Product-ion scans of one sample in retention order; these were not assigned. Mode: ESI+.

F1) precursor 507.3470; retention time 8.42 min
137.0944 : 1043 | 176.9924 : 5394 | 195.0003 : 7993 | 261.2177 : 1035 | 269.0404 : 1015 | 313.2747 : 4671 | 371.1630 : 3730 | 383.1101 : 1256 | 384.1180 : 1943 | 385.1094 : 1767 | 415.2179 : 4478 | 424.1421 : 9416 | 425.1478 : 3787 | 426.1414 : 10000 | 427.1420 : 2242 | 428.1367 : 1050 | 444.1472 : 1902 | 469.3324 : 1156 | 489.2558 : 3634 | 489.3573 : 3141 | 490.3606 : 1144 | 491.3224 : 1241 | 491.4280 : 1043 | 493.3367 : 1531

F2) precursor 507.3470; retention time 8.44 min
89.0594 : 911 | 133.0953 : 920 | 156.1412 : 956 | 176.9936 : 4038 | 195.0011 : 9011 | 269.0384 : 1046 | 313.2736 : 4059 | 314.2671 : 1992 | 335.2593 : 1021 | 371.1609 : 1974 | 372.1716 : 1061 | 383.1222 : 1652 | 384.1237 : 960 | 385.1009 : 1513 | 415.2272 : 2609 | 424.1476 : 4396 | 425.1529 : 3881 | 426.1042 : 828 | 426.1423 : 10000 | 427.1451 : 2529 | 428.1308 : 1069 | 428.1465 : 1491 | 469.3263 : 1390 | 473.3208 : 900 | 489.2538 : 1815 | 489.2750 : 813 | 489.3556 : 2044 | 491.3164 : 889

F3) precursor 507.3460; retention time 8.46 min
133.0841 : 918 | 171.1020 : 995 | 176.9903 : 3038 | 195.0018 : 7864 | 196.0043 : 760 | 262.0945 : 866 | 313.2743 : 4074 | 367.3184 : 912 | 371.1633 : 3294 | 372.1573 : 815 | 383.1160 : 1146 | 384.1241 : 904 | 385.1103 : 1962 | 415.2231 : 2185 | 424.1443 : 5951 | 425.1459 : 4275 | 426.1391 : 10000 | 427.1401 : 3273 | 428.1398 : 1826 | 433.2390 : 847 | 442.1555 : 723 | 444.1494 : 1099 | 469.3257 : 1286 | 489.2584 : 2026 | 489.3528 : 913 | 490.2423 : 727 | 491.3187 : 1322 | 491.4236 : 1027

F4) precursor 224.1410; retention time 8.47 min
58.0643 : 413 | 60.0789 : 266 | 77.0368 : 299 | 79.0546 : 937 | 91.0612 : 131 | 93.0699 : 3482 | 94.0748 : 193 | 95.0894 : 150 | 98.9627 : 124 | 99.9684 : 141 | 100.1132 : 798 | 101.9509 : 612 | 105.0298 : 124 | 119.0507 : 489 | 120.0517 : 123 | 121.0646 : 3522 | 122.0671 : 296 | 137.9670 : 164 | 138.9751 : 179 | 141.9368 : 153 | 143.1162 : 211 | 147.0457 : 132 | 165.0553 : 10000 | 165.0910 : 149 | 166.0557 : 765 | 167.0575 : 158 | 179.1255 : 126 | 182.9604 : 179

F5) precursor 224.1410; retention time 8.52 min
58.0639 : 569 | 60.0802 : 257 | 79.0539 : 852 | 80.0574 : 141 | 81.0899 : 127 | 91.0519 : 660 | 93.0702 : 4269 | 94.0724 : 384 | 100.1128 : 309 | 101.9512 : 330 | 119.0490 : 372 | 121.0655 : 2736 | 122.0692 : 362 | 137.9633 : 322 | 141.9596 : 144 | 143.1194 : 136 | 165.0543 : 10000 | 166.0595 : 1152 | 167.0608 : 218 | 167.9908 : 123 | 207.0257 : 166 | 208.1733 : 294

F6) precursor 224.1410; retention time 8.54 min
58.0651 : 240 | 79.0557 : 1037 | 80.0579 : 165 | 91.0537 : 390 | 93.0704 : 3147 | 97.1020 : 163 | 98.9606 : 154 | 99.9718 : 226 | 100.1134 : 456 | 101.1170 : 181 | 101.9506 : 568 | 101.9625 : 294 | 107.0432 : 187 | 119.0518 : 473 | 120.0544 : 165 | 121.0652 : 2750 | 122.0698 : 333 | 137.9655 : 274 | 138.9710 : 140 | 165.0550 : 10000 | 165.1119 : 173 | 166.0584 : 1013 | 167.0652 : 168 | 178.1198 : 238 | 185.0809 : 398

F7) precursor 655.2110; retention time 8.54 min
139.0404 : 171 | 184.0710 : 196 | 341.2981 : 149 | 521.1308 : 502 | 522.1324 : 270 | 523.1361 : 375 | 525.1286 : 469 | 526.1429 : 157 | 581.1392 : 118 | 595.1664 : 10000 | 596.1693 : 3952 | 597.1634 : 6462 | 598.1670 : 3324 | 599.1631 : 2817 | 623.1639 : 178 | 624.1550 : 202 | 626.1528 : 914 | 627.1531 : 224 | 627.2010 : 343 | 628.1427 : 472 | 629.1403 : 141 | 629.1896 : 171 | 636.5811 : 232 | 637.5912 : 213 | 640.4451 : 131

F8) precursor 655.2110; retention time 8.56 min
123.1127 : 477 | 184.0693 : 406 | 339.1617 : 341 | 343.1916 : 372 | 357.1456 : 388 | 371.1630 : 587 | 372.1669 : 474 | 378.0031 : 391 | 388.2364 : 454 | 466.3702 : 376 | 517.3792 : 537 | 521.1321 : 849 | 523.1384 : 427 | 525.1229 : 387 | 561.3113 : 634 | 595.1691 : 10000 | 596.1648 : 3331 | 597.1624 : 5143 | 598.1630 : 3545 | 599.1667 : 2633 | 613.2950 : 344 | 626.1496 : 812 | 627.1433 : 345 | 631.2034 : 626 | 636.3419 : 391 | 637.4784 : 505 | 639.4142 : 483 | 642.1544 : 912

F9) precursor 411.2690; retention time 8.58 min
97.1018 : 176 | 105.8542 : 175 | 128.0831 : 104 | 133.0908 : 191 | 154.1616 : 163 | 157.0995 : 171 | 171.0972 : 116 | 175.1069 : 101 | 215.1763 : 123 | 232.2114 : 124 | 250.1538 : 120 | 281.2242 : 143 | 293.2152 : 107 | 369.1682 : 257 | 371.1631 : 10000 | 372.1660 : 2065 | 373.1533 : 182 | 373.1711 : 332 | 393.3119 : 109 | 396.4251 : 100

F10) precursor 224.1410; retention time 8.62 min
58.0661 : 279 | 60.0794 : 160 | 77.0375 : 185 | 79.0540 : 633 | 91.0528 : 184 | 93.0704 : 3730 | 94.0731 : 398 | 99.9704 : 272 | 100.1107 : 117 | 100.1182 : 214 | 101.9455 : 198 | 101.9516 : 379 | 109.1046 : 145 | 119.0531 : 506 | 121.0653 : 2982 | 121.0977 : 124 | 122.0679 : 384 | 124.0416 : 158 | 137.9632 : 256 | 138.9722 : 110 | 141.9376 : 348 | 165.0551 : 10000 | 166.0585 : 856 | 167.0547 : 199 | 182.9618 : 160 | 196.1140 : 109

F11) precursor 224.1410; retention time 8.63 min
58.0655 : 168 | 60.0815 : 318 | 79.0551 : 766 | 83.0858 : 167 | 91.0561 : 179 | 93.0701 : 3136 | 94.0723 : 279 | 95.0877 : 118 | 99.9728 : 256 | 100.1118 : 576 | 101.9502 : 169 | 101.9650 : 132 | 111.1178 : 131 | 119.0487 : 462 | 121.0657 : 2638 | 122.0697 : 205 | 123.0713 : 124 | 135.1188 : 150 | 137.9647 : 122 | 141.9367 : 118 | 143.9613 : 112 | 165.0552 : 10000 | 165.0908 : 123 | 166.0576 : 862 | 167.0573 : 234 | 182.9638 : 135 | 183.0934 : 114 | 184.0998 : 131

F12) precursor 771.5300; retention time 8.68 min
184.0725 : 725 | 195.0043 : 497 | 333.2429 : 113 | 501.3575 : 129 | 517.4067 : 225 | 518.4105 : 122 | 525.3572 : 148 | 527.3750 : 143 | 535.4153 : 161 | 591.4433 : 583 | 592.4496 : 235 | 595.4749 : 168 | 607.4434 : 242 | 608.4396 : 186 | 609.4507 : 10000 | 610.4531 : 4243 | 611.4573 : 1216 | 612.4590 : 144 | 621.4406 : 123 | 631.5655 : 127 | 717.4844 : 105 | 735.4743 : 190 | 736.4947 : 147 | 753.4950 : 358 | 754.4945 : 257

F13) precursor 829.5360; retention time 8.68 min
184.0733 : 10000 | 185.0746 : 1075 | 702.4619 : 1202 | 812.5438 : 4031 | 813.5521 : 1693 | 814.5616 : 976

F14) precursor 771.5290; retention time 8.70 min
184.0738 : 882 | 195.0062 : 393 | 333.2405 : 167 | 335.2594 : 107 | 425.2126 : 122 | 507.3416 : 111 | 517.3986 : 279 | 527.3693 : 129 | 535.4132 : 177 | 539.3739 : 167 | 540.3741 : 128 | 591.4448 : 567 | 592.4468 : 189 | 595.4725 : 519 | 607.4310 : 372 | 608.4348 : 133 | 609.4521 : 10000 | 610.4537 : 4646 | 611.4583 : 1285 | 612.4705 : 225 | 621.4599 : 113 | 675.4575 : 101 | 717.4683 : 262 | 735.4798 : 266 | 736.4789 : 161 | 753.4974 : 549 | 754.5015 : 187 | 754.5404 : 118

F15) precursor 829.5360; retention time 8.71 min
184.0734 : 10000 | 425.2115 : 1011 | 426.2140 : 1029 | 535.2909 : 1253 | 778.5303 : 772 | 794.5311 : 807 | 811.5119 : 684 | 812.5449 : 3060 | 813.5430 : 1526

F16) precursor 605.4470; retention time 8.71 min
95.0861 : 912 | 133.0986 : 1094 | 257.1884 : 1282 | 329.2035 : 923 | 333.2349 : 1084 | 349.2338 : 961 | 379.2829 : 10000 | 380.2825 : 3148 | 421.3054 : 1223 | 467.3609 : 977 | 517.4033 : 2121 | 535.4116 : 3477 | 573.4240 : 1191 | 587.2863 : 993 | 589.4468 : 1220 | 591.4375 : 7049 | 591.4586 : 2363

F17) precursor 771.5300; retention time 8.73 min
184.0737 : 996 | 195.0044 : 676 | 333.2476 : 161 | 335.2563 : 285 | 365.2889 : 125 | 371.1602 : 617 | 425.2143 : 891 | 517.4088 : 254 | 518.4135 : 190 | 535.4143 : 253 | 591.4398 : 625 | 592.4415 : 205 | 595.4713 : 256 | 607.4379 : 130 | 608.4379 : 192 | 609.4514 : 10000 | 609.5310 : 109 | 610.4544 : 4421 | 611.4610 : 1272 | 612.4785 : 151 | 634.4493 : 113 | 651.4565 : 135 | 717.4534 : 170 | 735.4928 : 198 | 736.4771 : 137 | 737.4879 : 164 | 753.4937 : 386 | 754.4974 : 215

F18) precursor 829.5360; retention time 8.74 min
184.0737 : 5982 | 185.0792 : 291 | 365.1944 : 226 | 425.1704 : 187 | 425.2136 : 10000 | 426.2180 : 9418 | 427.2183 : 3271 | 428.2086 : 203 | 429.2227 : 291 | 535.2943 : 235 | 769.4525 : 210 | 778.5239 : 532 | 778.5619 : 263 | 779.5430 : 509 | 794.5269 : 919 | 795.5273 : 581 | 811.5411 : 244 | 812.5252 : 1056 | 812.5609 : 766 | 813.5441 : 939

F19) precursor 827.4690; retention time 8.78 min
184.0736 : 276 | 365.1928 : 136 | 425.2146 : 10000 | 425.2729 : 159 | 426.2174 : 2491 | 427.2213 : 472 | 812.5396 : 133

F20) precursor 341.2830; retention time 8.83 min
81.0697 : 517 | 83.0855 : 1040 | 88.0771 : 899 | 109.1062 : 495 | 119.0836 : 439 | 130.0536 : 573 | 175.1049 : 455 | 175.1152 : 375 | 217.0871 : 382 | 240.1443 : 524 | 240.2331 : 10000 | 241.2356 : 1868 | 245.2234 : 488 | 259.1487 : 431 | 283.2608 : 1217 | 296.2931 : 1485 | 298.2815 : 1372 | 299.2738 : 942 | 301.0730 : 2653 | 302.0822 : 475 | 303.0496 : 538 | 303.2491 : 489 | 304.2612 : 467 | 306.1312 : 417 | 307.1536 : 552 | 322.2657 : 361

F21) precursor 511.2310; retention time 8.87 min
155.0134 : 1382 | 329.2109 : 383 | 339.2906 : 10000 | 340.2887 : 2395 | 341.2955 : 649 | 371.1569 : 634 | 391.1494 : 398 | 428.1342 : 466 | 455.3460 : 376 | 469.3331 : 802 | 475.2868 : 1190 | 481.3269 : 645 | 493.3380 : 387 | 495.3406 : 750

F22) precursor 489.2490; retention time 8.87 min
69.0312 : 151 | 89.0596 : 103 | 105.0707 : 10000 | 106.0743 : 969 | 111.0458 : 225 | 119.0505 : 1689 | 121.0666 : 151 | 143.0865 : 160 | 155.0141 : 188 | 163.0724 : 145 | 173.0107 : 174 | 185.0959 : 125 | 209.1352 : 114 | 247.0967 : 341 | 293.1023 : 110 | 339.2881 : 1074 | 365.1498 : 311 | 366.1555 : 241 | 369.1700 : 281 | 371.1634 : 543 | 372.1665 : 106 | 383.1523 : 120 | 410.1227 : 268 | 447.3600 : 135 | 449.3530 : 101 | 451.3092 : 161 | 475.2713 : 193 | 475.3000 : 205

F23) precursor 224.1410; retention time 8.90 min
58.0655 : 287 | 69.0697 : 170 | 79.0541 : 536 | 79.0611 : 215 | 83.0491 : 170 | 83.0841 : 175 | 91.0544 : 601 | 93.0706 : 2658 | 94.0715 : 175 | 95.0843 : 220 | 97.0976 : 150 | 98.9611 : 226 | 100.1128 : 659 | 101.9506 : 429 | 109.1014 : 127 | 119.0479 : 274 | 121.0664 : 2457 | 122.0692 : 207 | 138.9712 : 165 | 141.9360 : 127 | 143.1184 : 265 | 144.1389 : 141 | 147.0432 : 173 | 165.0542 : 10000 | 166.0591 : 895 | 175.1434 : 152 | 182.9649 : 209 | 208.1689 : 205

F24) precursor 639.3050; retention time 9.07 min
565.2463 : 1552 | 566.2509 : 4441 | 567.2545 : 1663 | 579.2609 : 10000 | 580.2623 : 3738 | 581.2663 : 937

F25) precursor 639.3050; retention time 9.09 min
177.1105 : 1040 | 555.2698 : 1087 | 565.2408 : 1501 | 566.2531 : 4166 | 567.2550 : 1479 | 579.2606 : 10000 | 580.2618 : 3275 | 580.2879 : 1255

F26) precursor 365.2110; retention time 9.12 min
71.0864 : 3090 | 95.0833 : 4064 | 97.0659 : 2777 | 97.1063 : 3662 | 107.0655 : 2404 | 130.0599 : 2260 | 135.1148 : 4600 | 137.1319 : 3692 | 183.1248 : 2376 | 235.1328 : 2318 | 238.2570 : 2833 | 240.2676 : 4005 | 279.1554 : 2662 | 291.1945 : 2423 | 324.3297 : 10000 | 327.0825 : 3390 | 327.2337 : 2546 | 349.2536 : 2376 | 351.2805 : 2232

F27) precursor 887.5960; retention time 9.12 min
184.0775 : 182 | 335.2579 : 196 | 548.2398 : 185 | 591.2610 : 10000 | 592.2631 : 4441 | 593.2681 : 700 | 594.2672 : 185 | 607.2526 : 665 | 608.2592 : 2045 | 609.2691 : 6700 | 610.2684 : 2724 | 610.4622 : 212 | 611.2861 : 361 | 793.4869 : 312 | 805.5577 : 267 | 835.4682 : 181 | 869.5576 : 3944 | 870.5579 : 2831 | 871.5491 : 666 | 872.5746 : 181

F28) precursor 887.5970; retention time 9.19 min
184.0750 : 307 | 357.1645 : 253 | 436.2566 : 200 | 547.2421 : 241 | 559.2437 : 218 | 591.2612 : 10000 | 592.2646 : 4120 | 593.2697 : 735 | 607.2561 : 512 | 608.2679 : 1837 | 609.2705 : 6898 | 610.2701 : 2332 | 611.2758 : 415 | 802.5440 : 389 | 804.5326 : 224 | 869.4926 : 684 | 869.5585 : 4271 | 870.5575 : 3852 | 871.4830 : 253 | 871.5634 : 1134

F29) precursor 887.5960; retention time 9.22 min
194.1180 : 215 | 531.2365 : 241 | 548.2380 : 267 | 591.2587 : 10000 | 592.2629 : 3873 | 593.2635 : 1042 | 607.2573 : 631 | 608.2620 : 2229 | 609.2720 : 5681 | 610.2700 : 1648 | 610.3016 : 456 | 611.2740 : 846 | 869.5565 : 5266 | 870.5585 : 3281 | 871.5182 : 263 | 871.5641 : 932

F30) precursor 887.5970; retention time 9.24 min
184.0745 : 227 | 547.2318 : 254 | 548.2377 : 463 | 575.2720 : 250 | 591.2596 : 10000 | 592.2625 : 3343 | 593.2708 : 974 | 607.2549 : 820 | 608.2642 : 1841 | 609.2693 : 6149 | 610.2720 : 2509 | 611.2756 : 704 | 869.5543 : 4561 | 870.5211 : 646 | 870.5624 : 2606 | 871.5580 : 1040

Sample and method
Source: Camellia sinensis
This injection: material: green tea
Data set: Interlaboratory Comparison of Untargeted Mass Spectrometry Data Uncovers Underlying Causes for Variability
